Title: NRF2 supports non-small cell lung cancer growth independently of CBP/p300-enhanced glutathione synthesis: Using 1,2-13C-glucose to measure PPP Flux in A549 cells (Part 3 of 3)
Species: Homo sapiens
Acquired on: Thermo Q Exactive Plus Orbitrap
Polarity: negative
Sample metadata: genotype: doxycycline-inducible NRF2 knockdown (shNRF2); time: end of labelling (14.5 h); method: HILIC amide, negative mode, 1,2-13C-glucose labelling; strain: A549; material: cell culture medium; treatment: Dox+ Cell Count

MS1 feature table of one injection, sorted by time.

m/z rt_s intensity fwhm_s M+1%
248.843 190 1.5e5 1 -
127.075 190 1.1e5 3 -
103.002 190 1.0e5 6 -
60.019 190 2.4e5 3 -
60.001 190 1.0e5 2 -
60.014 190 9.2e4 2 -
60.031 191 1.6e5 5 -
127.025 191 1.1e5 3 -
116.968 191 1.0e5 11 -
116.933 191 2.5e5 2 -
125.899 191 1.7e5 3 -
249.100 191 2.3e5 4 -
212.090 191 1.6e5 4 -
217.011 191 1.3e5 7 -
173.045 191 1.3e5 3 -
96.968 191 9.8e4 11 -
200.056 192 1.4e5 2 -
256.961 193 1.5e5 27 -
247.990 193 1.2e5 29 -
239.201 193 9.6e4 2 -
127.947 193 7.8e4 3 -
125.899 193 1.5e5 3 -
87.019 193 8.8e4 12 -
199.037 194 7.9e4 3 -
112.954 194 4.5e5 72 -
249.102 194 2.0e5 2 -
125.899 194 1.8e5 4 -
404.077 194 1.6e5 2 -
201.534 195 2.0e5 2 -
95.979 195 8.3e4 8 -
201.112 195 7.7e4 2 -
302.000 195 8.4e4 4 -
141.022 195 7.7e4 5 -
249.096 195 1.4e5 3 -
216.036 195 1.4e5 6 -
128.034 196 1.5e6 3 7
61.971 196 2.4e5 10 -
113.023 196 2.3e5 7 -
143.034 196 1.2e5 6 -
288.076 197 1.0e5 6 -
161.045 197 1.2e5 6 -
200.022 197 8.9e4 17 -
217.029 197 6.7e5 6 -
179.055 197 5.5e5 6 12
313.931 198 1.0e6 39 -
217.011 198 1.5e5 1 -
135.970 198 5.7e5 58 -
121.029 198 4.1e5 1 -
292.891 198 1.1e5 20 -
249.098 198 2.0e5 3 -
116.968 198 9.5e4 5 -
141.070 198 8.2e4 5 -
131.034 199 6.4e5 3 -
217.011 199 1.7e5 3 -
125.899 199 1.7e5 3 -
94.979 199 6.6e5 72 -
202.987 199 1.3e6 63 -
95.951 199 4.7e5 60 -
314.930 199 3.3e5 36 -
121.040 199 4.0e5 2 -
216.992 199 1.0e5 7 -
274.880 199 9.6e4 12 -
140.962 200 9.1e4 10 -
248.846 201 2.1e5 5 -
290.894 201 8.4e4 12 -
216.899 201 7.5e4 6 -
171.065 201 4.3e5 6 -
125.899 201 2.3e5 5 -
121.040 201 4.8e5 2 9
272.883 202 8.9e5 44 -
192.911 202 2.6e5 35 -
137.034 202 2.4e5 17 -
103.002 202 1.1e5 6 -
141.021 202 9.9e4 3 -
279.000 202 8.8e4 2 -
116.971 202 8.0e4 3 -
121.039 203 5.5e5 2 -
249.102 203 1.9e5 2 -
217.107 203 8.6e4 2 -
434.071 203 7.8e4 10 -
217.011 203 1.8e5 4 -
350.860 203 1.7e5 16 37
170.990 203 1.1e5 3 -
116.923 203 8.7e4 5 -
249.098 204 1.9e5 2 -
391.908 204 1.7e5 12 -
244.094 204 1.3e5 4 -
141.010 204 9.7e4 8 -
433.068 204 2.7e5 11 -
310.902 204 1.5e5 15 -
224.027 204 1.5e5 5 -
116.971 204 8.9e4 2 -
196.909 204 8.7e4 25 -
187.097 205 4.6e5 3 10
61.019 205 1.8e5 1 -
174.961 205 8.7e4 15 -
311.020 205 5.7e5 10 23
125.899 205 2.2e5 4 -
148.043 205 1.9e5 3 -
355.978 205 1.5e5 14 -
121.040 206 7.3e5 6 8
116.034 206 1.5e5 5 -
237.091 206 8.2e4 3 -
295.920 206 1.0e5 13 -
116.971 206 9.1e4 3 -
217.104 206 8.5e4 5 -
147.962 206 8.5e4 4 -
148.905 206 1.2e5 6 -
374.992 206 3.5e5 35 -
125.899 206 2.2e5 4 -
432.084 206 1.3e5 13 -
141.010 207 1.4e5 4 -
124.983 207 1.3e5 10 -
216.030 207 2.7e5 8 33
99.924 207 1.6e5 12 -
408.068 207 1.1e5 6 -
110.023 207 9.4e4 14 -
273.883 207 2.2e5 35 -
248.845 207 2.1e5 6 -
148.969 207 1.3e5 6 -
233.978 207 1.1e5 5 -
325.311 207 9.4e4 11 -
216.899 207 9.3e4 6 -
118.029 208 3.1e5 46 -
124.006 208 2.6e5 3 -
315.928 208 1.8e5 11 -
148.043 208 1.4e5 3 -
219.007 208 2.3e5 58 -
140.961 208 1.7e5 3 -
117.927 208 1.3e6 6 -
217.011 208 1.7e5 7 -
360.977 208 9.3e4 16 -
347.545 208 8.0e4 3 -
216.992 209 1.2e5 25 -
249.102 209 1.5e5 3 -
141.054 209 7.5e4 14 -
141.010 210 1.6e5 7 -
116.933 210 2.4e5 2 -
199.987 210 9.4e4 18 -
174.992 211 2.5e5 59 -
257.079 211 8.7e4 2 -
359.015 211 8.6e4 24 -
116.070 211 8.8e5 2 -
246.062 211 2.6e5 6 -
95.980 211 9.4e4 2 -
123.901 211 6.7e5 60 -
117.018 211 6.6e5 10 8
217.048 211 1.6e5 4 -
220.039 211 1.5e5 7 -
169.874 211 1.3e5 47 -
298.142 211 1.0e5 5 -
89.014 211 7.9e4 2 -
181.070 211 4.6e5 4 -
125.899 211 3.8e5 6 -
184.009 211 1.8e5 35 -
140.963 211 1.6e5 2 -
248.849 211 1.5e5 2 -
249.101 211 1.4e5 1 -
244.068 211 1.0e5 5 -
271.094 212 1.5e5 6 -
219.043 212 1.2e5 5 -
244.066 212 8.4e4 4 -
141.029 212 7.7e4 8 -
75.007 212 2.6e5 59 -
116.070 212 1.1e6 4 6
169.877 212 4.2e5 65 -
217.106 212 8.9e4 7 -
141.070 212 1.9e5 7 -
171.873 212 1.8e5 59 -
180.059 213 7.5e4 4 -
167.877 213 5.2e5 128 -
224.068 213 2.8e5 6 -
120.037 213 2.5e5 12 -
62.984 213 1.3e5 9 -
87.035 213 1.1e5 6 -
243.055 213 8.2e4 5 -
183.102 213 7.6e4 43 -
117.018 213 7.0e5 2 -
97.019 213 1.7e5 6 -
209.004 213 9.8e4 18 -
263.985 213 8.9e4 4 -
133.041 214 3.4e5 5 -
113.023 214 2.4e5 6 -
63.991 214 2.0e5 17 -
143.034 214 1.8e5 2 -
112.998 214 1.0e5 4 -
145.041 214 1.1e6 6 -
101.023 214 9.4e5 7 11
242.051 214 8.5e5 6 -
73.019 214 8.5e5 6 -
71.013 214 7.4e5 6 13
215.032 214 7.1e5 7 9
179.055 214 5.5e5 6 -
103.030 214 5.2e5 6 -
280.988 214 4.5e5 6 -
121.041 214 3.6e5 2 -
227.068 214 2.9e5 6 -
86.032 214 1.7e5 6 -
132.037 214 1.6e5 6 -
151.051 214 1.5e5 6 -
371.119 214 1.4e5 2 -
239.077 214 1.4e5 3 -
114.027 214 1.3e5 6 -
161.045 214 1.3e5 8 -
185.081 214 8.3e4 10 -
114.055 214 6.9e5 3 -
87.007 214 3.7e5 8 -
240.100 214 1.6e5 2 -
127.030 214 1.6e5 5 -
114.018 214 1.5e5 9 -
248.089 214 1.5e5 6 -
85.028 214 1.5e5 12 -
100.003 214 1.3e5 61 -
127.896 214 1.3e5 14 -
227.165 214 1.1e5 20 -
189.050 214 9.8e4 3 -
255.063 214 9.4e4 4 -
172.024 214 7.5e4 3 -
218.006 215 1.0e6 67 -
284.990 215 2.2e5 10 -
150.048 215 1.6e5 5 -
126.055 215 8.2e4 6 -
249.095 215 1.3e6 6 8
222.076 215 1.1e6 7 -
186.099 215 9.7e5 6 -
224.073 215 3.8e5 7 -
60.019 215 3.4e5 3 -
124.065 215 2.8e5 5 -
246.121 215 2.0e5 6 -
92.042 215 1.5e5 3 -
223.073 215 1.4e5 5 -
221.070 215 1.1e5 6 -
74.032 215 8.0e4 5 -
117.048 215 1.6e5 3 -
185.093 215 1.2e5 7 -
167.082 215 1.1e5 3 -
93.048 215 1.1e5 3 -
201.025 216 1.4e6 65 -
217.011 216 1.9e5 3 -
157.544 216 8.4e4 5 -
73.025 216 7.6e4 3 -
60.019 216 2.6e5 2 -
125.899 216 2.5e5 4 -
141.070 216 2.4e5 2 -
60.031 216 1.6e5 2 -
191.921 216 7.6e4 14 -
223.079 216 7.6e4 3 -
116.933 216 2.8e5 3 -
141.010 216 2.3e5 6 -
216.994 216 9.3e4 22 -
217.013 216 7.7e4 2 -
117.927 217 1.3e6 5 -
140.962 217 2.4e5 2 -
248.848 217 1.9e5 4 -
288.909 217 1.0e5 9 -
216.900 217 9.7e4 9 -
156.943 217 1.7e5 30 -
256.961 217 1.7e5 17 -
60.001 217 1.5e5 3 -
128.003 217 1.2e5 23 -
130.956 217 9.5e4 9 -
232.924 218 6.2e5 18 -
203.022 218 2.2e5 42 -
456.995 218 1.3e5 13 -
119.946 218 1.8e5 16 -
99.924 218 1.6e5 9 -
155.946 218 1.0e5 3 -
124.000 218 6.2e5 23 -
201.534 218 3.9e5 6 23
315.928 218 1.2e5 9 -
179.539 218 1.2e5 3 -
342.062 219 6.5e5 4 18
171.065 219 5.6e5 4 -
129.055 219 4.9e5 76 10
404.078 219 2.5e5 6 27
141.010 219 2.5e5 6 -
173.081 219 2.4e5 6 -
122.024 219 9.0e4 7 -
152.999 219 9.0e4 2 -
220.995 219 3.8e5 67 -
159.938 219 2.8e5 40 -
249.101 219 1.8e5 7 -
391.908 219 1.2e5 15 -
217.107 219 9.5e4 7 -
295.920 219 9.0e4 7 -
292.891 219 1.2e5 7 -
347.043 219 1.6e5 8 -
283.028 219 1.4e5 19 -
148.969 219 1.3e5 15 -
299.006 220 1.0e6 40 11
115.039 220 6.9e5 190 -
141.070 220 2.4e5 4 -
125.899 220 2.8e5 5 -
233.924 220 1.1e5 17 -
95.979 220 8.2e4 35 -
218.999 220 1.4e5 10 -
61.019 220 1.9e5 2 -
217.011 220 1.9e5 3 -
202.025 220 1.8e5 32 -
122.023 220 8.0e4 1 -
193.013 221 9.5e4 15 -
434.051 221 7.9e4 6 -
146.907 221 1.9e5 4 -
62.002 221 1.3e5 2 -
224.877 221 1.1e5 16 -
249.096 221 1.0e5 2 -
141.022 222 2.6e5 28 -
159.029 222 1.8e5 4 -
140.961 222 2.4e5 3 -
126.904 222 1.5e5 2 -
170.045 222 7.9e4 11 -
122.023 222 7.7e4 2 -
117.018 222 1.0e6 9 -
216.900 222 8.6e4 8 -
255.196 222 8.1e4 4 -
292.946 223 2.5e5 17 -
147.945 223 2.3e5 35 -
141.023 223 1.3e5 6 -
248.990 223 1.1e5 27 -
102.055 223 8.3e4 12 -
117.018 223 1.0e6 2 -
125.899 223 2.0e5 7 -
217.011 223 2.0e5 3 -
284.056 223 1.7e5 4 -
121.040 223 1.2e5 5 -
199.987 223 7.5e4 22 -
355.566 223 9.5e4 6 -
141.010 224 2.2e5 15 -
122.023 224 9.3e4 3 -
363.057 224 1.8e5 7 53
446.099 224 9.9e4 7 -
147.962 224 9.5e4 8 -
448.079 224 1.1e5 4 -
174.933 224 9.7e4 18 -
346.551 224 8.6e4 7 -
201.076 224 7.5e4 6 -
223.019 225 6.7e5 30 11
415.075 225 1.8e5 5 -
173.045 225 8.2e5 5 7
141.070 225 2.4e5 4 -
237.951 225 1.7e5 19 -
301.035 225 7.9e4 9 -
339.327 225 7.6e4 11 -
154.946 225 7.3e5 20 -
189.050 225 2.2e5 3 -
217.011 225 2.0e5 5 -
121.943 225 7.7e4 12 -
415.577 226 1.0e5 10 -
140.962 226 2.2e5 5 -
159.065 226 2.2e5 13 -
188.056 226 2.0e5 4 -
134.893 226 1.9e5 7 -
355.065 226 1.8e5 9 -
248.848 226 1.6e5 3 -
146.907 226 1.6e5 3 -
118.926 226 4.3e5 13 -
141.011 226 1.9e5 3 -
185.046 226 1.2e5 5 -
381.009 226 2.5e5 23 -
286.912 226 1.8e5 3 -
116.971 226 8.2e4 6 -
387.026 227 1.2e5 10 -
294.982 227 7.6e4 8 -
101.980 227 8.0e4 10 -
187.060 227 1.5e5 10 -
116.923 228 9.6e4 5 -
141.070 228 2.4e5 10 -
152.985 228 8.7e4 3 -
145.086 228 7.7e4 14 -
305.023 228 2.6e5 19 -
125.899 228 2.4e5 2 -
401.078 228 1.8e5 12 -
350.067 228 9.3e4 5 -
217.107 228 8.2e4 5 -
137.026 229 9.4e4 9 -
364.727 229 1.2e5 11 -
141.023 229 9.4e4 7 -
116.887 229 7.9e4 3 -
334.054 229 7.7e4 7 -
241.181 230 9.7e4 22 -
103.955 230 8.5e4 29 -
116.933 230 3.1e5 10 -
125.899 230 2.3e5 1 -
217.011 230 2.2e5 5 -
249.100 230 1.8e5 11 -
126.904 230 1.3e5 9 -
216.992 230 1.2e5 4 -
135.055 230 8.4e4 12 -
171.957 230 7.8e4 6 -
223.037 231 1.2e6 12 30
299.056 231 3.8e5 6 25
297.243 231 7.9e4 17 -
145.049 231 1.1e6 8 7
115.002 231 3.7e5 14 -
125.899 231 2.2e5 3 -
155.070 231 8.9e4 10 -
425.049 231 8.3e4 4 -
201.996 231 2.9e5 2 -
199.022 231 8.9e4 2 -
234.958 231 8.6e4 6 -
